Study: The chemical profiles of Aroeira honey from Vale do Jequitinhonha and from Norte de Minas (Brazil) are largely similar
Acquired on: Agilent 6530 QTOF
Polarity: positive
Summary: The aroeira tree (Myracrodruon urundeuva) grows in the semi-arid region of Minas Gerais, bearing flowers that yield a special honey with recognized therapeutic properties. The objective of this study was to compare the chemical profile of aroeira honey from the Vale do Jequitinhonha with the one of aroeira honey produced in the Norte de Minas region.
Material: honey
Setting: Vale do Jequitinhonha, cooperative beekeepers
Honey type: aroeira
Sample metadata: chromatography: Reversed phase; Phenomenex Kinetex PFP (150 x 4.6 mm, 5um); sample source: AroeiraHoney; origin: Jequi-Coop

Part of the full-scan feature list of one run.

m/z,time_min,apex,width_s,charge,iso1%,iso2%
535.237,9.01,9.3e2,4,-,-,-
128.048,9.02,2.6e3,6,-,-,-
263.075,9.02,2.5e3,4,-,-,-
289.093,9.02,1.9e3,4,-,-,-
127.007,9.02,1.7e3,3,-,-,-
325.074,9.02,1.7e3,4,-,-,-
253.056,9.02,1.6e3,4,-,-,-
261.040,9.02,1.2e3,10,-,-,-
323.028,9.02,1.2e3,3,-,-,-
387.167,9.02,1.2e3,3,-,-,-
281.045,9.02,1.1e3,3,-,-,-
279.049,9.02,1.1e3,5,-,-,-
105.043,9.02,1.0e3,5,-,-,-
265.072,9.02,9.4e2,5,-,-,-
195.157,9.03,3.0e3,5,-,-,-
257.126,9.03,2.8e3,4,1,25,-
435.236,9.03,2.5e3,3,1,44,61
461.245,9.03,2.4e3,4,-,-,-
209.085,9.03,2.3e3,4,-,-,-
384.155,9.03,2.2e3,4,-,-,-
247.095,9.03,1.3e3,4,-,-,-
143.001,9.03,1.2e3,5,-,-,-
111.082,9.03,1.2e3,11,-,-,-
152.981,9.03,1.2e3,21,-,-,-
265.067,9.03,9.6e2,5,-,-,-
107.082,9.03,3.2e3,4,-,-,-
249.092,9.03,1.1e3,5,-,-,-
245.136,9.04,2.4e3,14,-,-,-
261.113,9.04,1.7e3,3,-,-,-
123.117,9.04,1.6e3,5,-,-,-
303.105,9.05,1.9e3,5,-,-,-
271.081,9.05,1.8e3,3,-,-,-
123.099,9.05,1.5e3,13,-,-,-
221.117,9.05,1.4e3,4,-,-,-
303.144,9.05,9.5e2,4,-,-,-
333.145,9.07,3.4e3,5,1,26,-
133.100,9.07,1.2e3,10,-,-,-
124.037,9.08,1.0e3,11,-,-,-
167.034,9.08,1.0e3,10,-,-,-
363.163,9.08,3.7e3,4,1,12,-
